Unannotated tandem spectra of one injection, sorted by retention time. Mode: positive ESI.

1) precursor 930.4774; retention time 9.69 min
DOMINANT (33-100%): 103.076
INTERMEDIATE (8-33%): 299.061 239.095 147.101 147.047 89.060
MINOR (0-8%): 237.083 225.043 191.073 167.055 159.102 133.086 117.091 115.075 104.079 95.016 91.058 87.045

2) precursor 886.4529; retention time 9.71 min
DOMINANT (33-100%): 103.076
INTERMEDIATE (8-33%): 299.061 239.095 147.102 147.047
MINOR (0-8%): 285.014 237.083 225.043 195.053 191.073 167.055 133.086 115.076 104.079 95.016 91.058 89.060 87.045

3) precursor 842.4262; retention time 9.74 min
DOMINANT (33-100%): 103.076
INTERMEDIATE (8-33%): 299.061 239.095 147.101 147.047
MINOR (0-8%): 237.079 225.043 195.050 191.073 167.055 159.102 133.088 115.076 104.080 95.016 91.058 89.060 87.045

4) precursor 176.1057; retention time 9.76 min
DOMINANT (33-100%): 176.106 135.079 134.071 82.053
INTERMEDIATE (8-33%): 161.082 136.086 108.068 95.061 94.053 93.045
MINOR (0-8%): 153.090 149.082 137.082 136.074 122.071 120.056 110.072 83.061

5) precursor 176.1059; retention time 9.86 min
DOMINANT (33-100%): 176.106 135.079 134.071 82.053
INTERMEDIATE (8-33%): 161.082 136.084 108.068 95.061 94.053 93.045
MINOR (0-8%): 153.090 136.074 122.071 120.056 109.040 97.076 96.069 83.061

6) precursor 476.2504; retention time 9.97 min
DOMINANT (33-100%): 433.207 200.237 155.070
INTERMEDIATE (8-33%): 434.219 217.111 201.241 173.081 111.045
MINOR (0-8%): 435.226 389.184 384.816 345.159 156.075 107.986 98.985 85.077 83.050

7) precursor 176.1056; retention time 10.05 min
DOMINANT (33-100%): 176.106 135.079 134.071 82.053
INTERMEDIATE (8-33%): 161.082 136.086 108.069 95.061 94.053 93.045
MINOR (0-8%): 153.089 137.082 136.074 122.071 120.056 110.072 97.076 83.061

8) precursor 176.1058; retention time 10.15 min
DOMINANT (33-100%): 176.106 135.079 134.071 82.053
INTERMEDIATE (8-33%): 161.082 136.086 108.069 95.061 94.053
MINOR (0-8%): 153.089 149.082 137.082 136.074 122.071 120.056 110.072 93.045 83.061

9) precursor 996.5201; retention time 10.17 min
DOMINANT (33-100%): 103.076
INTERMEDIATE (8-33%): 147.102 89.061
MINOR (0-8%): 447.355 359.035 299.062 237.083 225.043 181.073 167.058 147.049 133.086 117.093 104.079 95.017 91.059 87.045

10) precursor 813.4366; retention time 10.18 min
DOMINANT (33-100%): 103.076
INTERMEDIATE (8-33%): 147.101 133.086 95.016 89.060
MINOR (0-8%): 447.353 299.061 285.013 225.042 189.096 167.057 148.107 147.047 145.070 117.093 104.080 91.058 87.045

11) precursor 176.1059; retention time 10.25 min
DOMINANT (33-100%): 176.106 135.079 134.071
INTERMEDIATE (8-33%): 161.082 136.085 108.068 95.061 94.053 82.053
MINOR (0-8%): 153.089 149.082 137.082 136.074 122.071 120.056 110.072 93.045 83.061

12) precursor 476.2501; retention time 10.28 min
DOMINANT (33-100%): 433.206 200.237 155.070
INTERMEDIATE (8-33%): 434.218 389.188 217.107 201.241 173.083 111.046
MINOR (0-8%): 202.247 196.803 156.075 116.144 91.924

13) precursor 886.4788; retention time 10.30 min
DOMINANT (33-100%): 103.076
INTERMEDIATE (8-33%): 147.101 89.060
MINOR (0-8%): 359.028 299.062 227.025 225.043 195.053 191.074 167.058 147.049 145.070 133.086 117.091 104.080 95.016 91.058 87.045

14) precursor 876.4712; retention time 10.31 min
DOMINANT (33-100%): 103.076
INTERMEDIATE (8-33%): 147.101 147.047 95.016 89.060
MINOR (0-8%): 447.354 359.035 299.062 285.013 225.046 189.096 167.058 145.069 133.086 117.092 104.080 91.058 87.045

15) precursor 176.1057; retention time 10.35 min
DOMINANT (33-100%): 176.106 135.079 134.071 82.053
INTERMEDIATE (8-33%): 161.082 136.086 108.069 95.061 94.053
MINOR (0-8%): 153.090 149.082 137.082 136.074 122.071 120.056 110.072 93.045 83.061

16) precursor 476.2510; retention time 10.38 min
DOMINANT (33-100%): 433.207 200.237 155.070
INTERMEDIATE (8-33%): 434.211 389.187 217.110 201.241 173.081 111.045
MINOR (0-8%): 309.070 156.075 130.160 129.056 127.076 116.145 90.978 89.072

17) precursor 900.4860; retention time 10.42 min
DOMINANT (33-100%): 103.076
INTERMEDIATE (8-33%): 147.101 147.047 89.060
MINOR (0-8%): 447.355 359.035 299.062 285.010 225.043 189.097 177.115 167.055 133.086 117.091 104.080 95.016 91.058 87.045

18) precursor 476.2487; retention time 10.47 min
DOMINANT (33-100%): 433.206 200.237 155.070
INTERMEDIATE (8-33%): 434.209 389.188 217.111 201.244 173.081
MINOR (0-8%): 272.724 199.098 167.906 156.075 116.969 111.045 96.951 90.978

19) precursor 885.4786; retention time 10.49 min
DOMINANT (33-100%): 103.076
INTERMEDIATE (8-33%): 147.102 89.060
MINOR (0-8%): 447.356 359.034 299.061 285.015 225.043 167.055 147.047 145.070 133.086 104.080 95.017 91.059 87.045

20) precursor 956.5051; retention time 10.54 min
DOMINANT (33-100%): 103.076
INTERMEDIATE (8-33%): 147.101 89.060
MINOR (0-8%): 299.065 225.046 147.047 145.069 133.086 117.092 104.079 95.016 91.059 87.045

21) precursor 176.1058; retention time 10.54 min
DOMINANT (33-100%): 176.106 135.079 134.071 82.053
INTERMEDIATE (8-33%): 161.082 136.086 108.068 95.061 94.053 93.045
MINOR (0-8%): 153.090 148.087 136.074 122.071 120.056 110.072 97.076 83.061

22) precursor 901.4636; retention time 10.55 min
DOMINANT (33-100%): 103.076
INTERMEDIATE (8-33%): 147.101 89.061
MINOR (0-8%): 359.034 299.062 237.080 225.043 191.075 167.058 147.049 145.069 133.088 104.080 95.016 91.059 87.045

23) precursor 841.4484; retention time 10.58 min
DOMINANT (33-100%): 103.076
INTERMEDIATE (8-33%): 147.102 147.047 95.016 89.061
MINOR (0-8%): 359.029 299.061 225.043 177.114 167.058 145.068 133.086 117.093 104.080 91.058 87.045

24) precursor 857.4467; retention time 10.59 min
DOMINANT (33-100%): 103.076
INTERMEDIATE (8-33%): 147.102 147.047 89.060
MINOR (0-8%): 299.067 225.043 195.053 145.070 133.086 117.092 115.077 104.079 95.017 91.058 87.045

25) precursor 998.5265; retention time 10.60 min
DOMINANT (33-100%): 103.076
INTERMEDIATE (8-33%): 147.103 89.060
MINOR (0-8%): 355.075 299.062 255.235 227.025 225.043 169.037 167.058 147.047 145.070 133.086 117.093 104.080 95.016 91.059 87.045

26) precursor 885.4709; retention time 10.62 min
DOMINANT (33-100%): 103.076
INTERMEDIATE (8-33%): 147.101 95.016 89.061
MINOR (0-8%): 447.353 419.003 359.035 299.067 237.083 227.025 225.043 147.047 145.070 133.086 104.080 91.058 87.045

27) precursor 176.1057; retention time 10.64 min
DOMINANT (33-100%): 176.106 135.079 134.071 82.053
INTERMEDIATE (8-33%): 161.082 136.086 108.069 95.061 94.053 93.045
MINOR (0-8%): 153.090 149.082 137.082 136.074 122.071 120.056 110.072 83.061

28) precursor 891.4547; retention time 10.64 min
DOMINANT (33-100%): 103.076
INTERMEDIATE (8-33%): 147.101 147.047 89.061
MINOR (0-8%): 359.030 299.066 225.043 145.069 133.088 117.092 104.080 95.016 91.058 87.045

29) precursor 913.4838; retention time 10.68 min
DOMINANT (33-100%): 103.076
INTERMEDIATE (8-33%): 147.101 89.061
MINOR (0-8%): 299.066 225.042 195.053 191.076 167.058 147.047 133.086 104.080 95.016 91.059 87.045

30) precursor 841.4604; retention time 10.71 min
DOMINANT (33-100%): 103.076
INTERMEDIATE (8-33%): 147.101 147.047 95.016 89.060
MINOR (0-8%): 309.283 299.067 227.024 225.043 195.053 177.115 133.086 117.093 104.080 91.059 87.045

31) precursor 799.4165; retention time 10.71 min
DOMINANT (33-100%): 103.076
INTERMEDIATE (8-33%): 309.279 147.103 95.017 89.061
MINOR (0-8%): 299.065 225.045 167.058 147.049 133.088 104.080 91.059 87.045

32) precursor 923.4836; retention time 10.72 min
DOMINANT (33-100%): 103.076
INTERMEDIATE (8-33%): 147.101 147.047 89.060
MINOR (0-8%): 447.353 359.033 299.061 285.013 237.082 225.043 195.052 167.058 145.069 133.086 104.080 95.017 91.058 87.045

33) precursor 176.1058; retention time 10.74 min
DOMINANT (33-100%): 176.106 135.079 134.071 82.053
INTERMEDIATE (8-33%): 161.082 136.086 108.068 95.061 94.053 93.045
MINOR (0-8%): 153.089 149.082 137.082 136.074 122.071 120.056 110.072 83.061

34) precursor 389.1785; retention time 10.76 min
DOMINANT (33-100%): 389.180 173.084 155.073 149.026
INTERMEDIATE (8-33%): 217.111 184.892 156.076 111.046 83.051
MINOR (0-8%): 345.167 345.139 261.133 252.881 199.100 167.036 129.057 127.076 83.087

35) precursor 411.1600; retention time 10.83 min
DOMINANT (33-100%): 411.162
MINOR (0-8%): 352.838 343.228 301.146 240.271 184.890 182.898 158.965 140.068 107.968 90.978

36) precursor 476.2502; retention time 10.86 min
DOMINANT (33-100%): 200.237
INTERMEDIATE (8-33%): 433.206 201.241 155.070 90.978
MINOR (0-8%): 389.185 217.110 173.083 130.160 116.145

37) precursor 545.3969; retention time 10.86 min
DOMINANT (33-100%): 200.237
INTERMEDIATE (8-33%): 270.315 201.241
MINOR (0-8%): 271.319

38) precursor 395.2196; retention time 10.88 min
DOMINANT (33-100%): 349.188 331.178 203.021 189.006 177.008 174.992 173.011 158.997 116.972
INTERMEDIATE (8-33%): 367.206 351.192 334.811 333.172 191.024 185.011 145.016 131.000 116.986

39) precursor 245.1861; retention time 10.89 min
DOMINANT (33-100%): 245.186 240.874 235.895 230.890 212.879 124.087 118.968 114.092
INTERMEDIATE (8-33%): 239.879 236.896 234.900 229.894 198.222 181.043 158.117 135.970 117.960 116.972

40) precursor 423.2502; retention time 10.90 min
DOMINANT (33-100%): 377.219 359.209 203.024 189.005 177.008 174.990 173.011 116.972
INTERMEDIATE (8-33%): 395.230 379.215 378.223 361.206 360.213 341.199 191.002 187.027 181.055 116.985

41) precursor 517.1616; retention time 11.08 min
DOMINANT (33-100%): 517.159 251.084
INTERMEDIATE (8-33%): 361.125 273.069 255.057 163.030
MINOR (0-8%): 400.820 291.082 253.808 192.912 169.186 151.055 84.961

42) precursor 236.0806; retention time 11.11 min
DOMINANT (33-100%): 236.080 213.923 155.070
INTERMEDIATE (8-33%): 231.933 219.933 214.923 214.085 203.938 201.923 193.097 183.912 173.081 169.933 163.028 111.044 84.960
MINOR (0-8%): 181.064 181.041

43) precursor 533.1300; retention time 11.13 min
DOMINANT (33-100%): 533.132 377.089 289.037 271.026 179.000
INTERMEDIATE (8-33%): 505.145 378.099 315.058 267.057 245.014 155.072
MINOR (0-8%): 290.046 272.030 245.050 154.007 152.986 102.092 77.980

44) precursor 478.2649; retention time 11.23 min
DOMINANT (33-100%): 451.735 433.205 155.070
INTERMEDIATE (8-33%): 478.269 434.220 389.187 379.753 373.764 361.743 336.808 326.824 308.814 306.814 285.835 217.108 173.083
MINOR (0-8%): 439.297 314.823

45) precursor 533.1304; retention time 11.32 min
DOMINANT (33-100%): 533.132 377.089 289.038 271.027 179.003
INTERMEDIATE (8-33%): 378.099 315.057 267.056 245.049 155.072
MINOR (0-8%): 520.362 430.017 411.802 401.734 383.210 361.806 245.011 92.961

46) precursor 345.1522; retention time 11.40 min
DOMINANT (33-100%): 345.152
INTERMEDIATE (8-33%): 173.084 155.072
MINOR (0-8%): 322.866 297.191 282.011 253.885 217.109 194.768 129.057 114.093 92.053

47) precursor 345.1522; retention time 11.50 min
DOMINANT (33-100%): 345.152
INTERMEDIATE (8-33%): 155.072
MINOR (0-8%): 322.865 304.721 217.110 173.083 145.173 79.042

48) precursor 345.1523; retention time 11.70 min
DOMINANT (33-100%): 345.152
INTERMEDIATE (8-33%): 322.869 173.083 155.072
MINOR (0-8%): 309.860 307.994 294.871 252.788 125.852 92.096

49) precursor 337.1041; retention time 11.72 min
DOMINANT (33-100%): 337.104
INTERMEDIATE (8-33%): 332.829 331.862 315.889 313.852 303.867 299.808 269.861 251.850
MINOR (0-8%): 292.739 262.860 161.050 113.964 80.066

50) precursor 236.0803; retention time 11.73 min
DOMINANT (33-100%): 213.922
INTERMEDIATE (8-33%): 236.080 231.933 219.933 203.938 201.923 183.912 169.933 155.070
MINOR (0-8%): 214.927 214.086 213.894 193.098 185.928 173.083 163.027 156.076 111.046

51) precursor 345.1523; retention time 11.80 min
DOMINANT (33-100%): 345.152
INTERMEDIATE (8-33%): 322.869 173.083 155.072
MINOR (0-8%): 340.881 294.874 217.109

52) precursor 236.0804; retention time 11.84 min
DOMINANT (33-100%): 213.923
INTERMEDIATE (8-33%): 236.080 231.933 219.933 203.938 201.923 183.912 169.933 155.070
MINOR (0-8%): 214.927 214.086 193.100 186.938 185.928 181.041 173.084 163.030 111.045

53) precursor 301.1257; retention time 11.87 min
DOMINANT (33-100%): 301.125 251.885
INTERMEDIATE (8-33%): 254.853 224.898 206.890
MINOR (0-8%): 279.876 277.868 274.865 272.860 269.856 268.854 267.900 256.855 254.891 213.910 195.897 170.869 109.102

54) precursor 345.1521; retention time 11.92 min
DOMINANT (33-100%): 345.152
INTERMEDIATE (8-33%): 322.868 155.072
MINOR (0-8%): 322.832 321.869 309.857 294.871 217.109 173.082 143.845 136.954 111.045 94.968 83.050 78.961

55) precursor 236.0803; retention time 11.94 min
DOMINANT (33-100%): 213.923
INTERMEDIATE (8-33%): 236.080 231.933 219.933 203.938 201.923 183.912 169.933 155.070
MINOR (0-8%): 217.111 214.923 214.089 213.894 193.100 185.928 173.081 163.028 111.046

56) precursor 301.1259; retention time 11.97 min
DOMINANT (33-100%): 301.125
INTERMEDIATE (8-33%): 254.854 251.885 224.902
MINOR (0-8%): 278.876 277.867 269.854 236.880 213.909 200.777 195.897 155.072 82.019

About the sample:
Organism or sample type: Homo sapiens
Acquired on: Q Exactive
Study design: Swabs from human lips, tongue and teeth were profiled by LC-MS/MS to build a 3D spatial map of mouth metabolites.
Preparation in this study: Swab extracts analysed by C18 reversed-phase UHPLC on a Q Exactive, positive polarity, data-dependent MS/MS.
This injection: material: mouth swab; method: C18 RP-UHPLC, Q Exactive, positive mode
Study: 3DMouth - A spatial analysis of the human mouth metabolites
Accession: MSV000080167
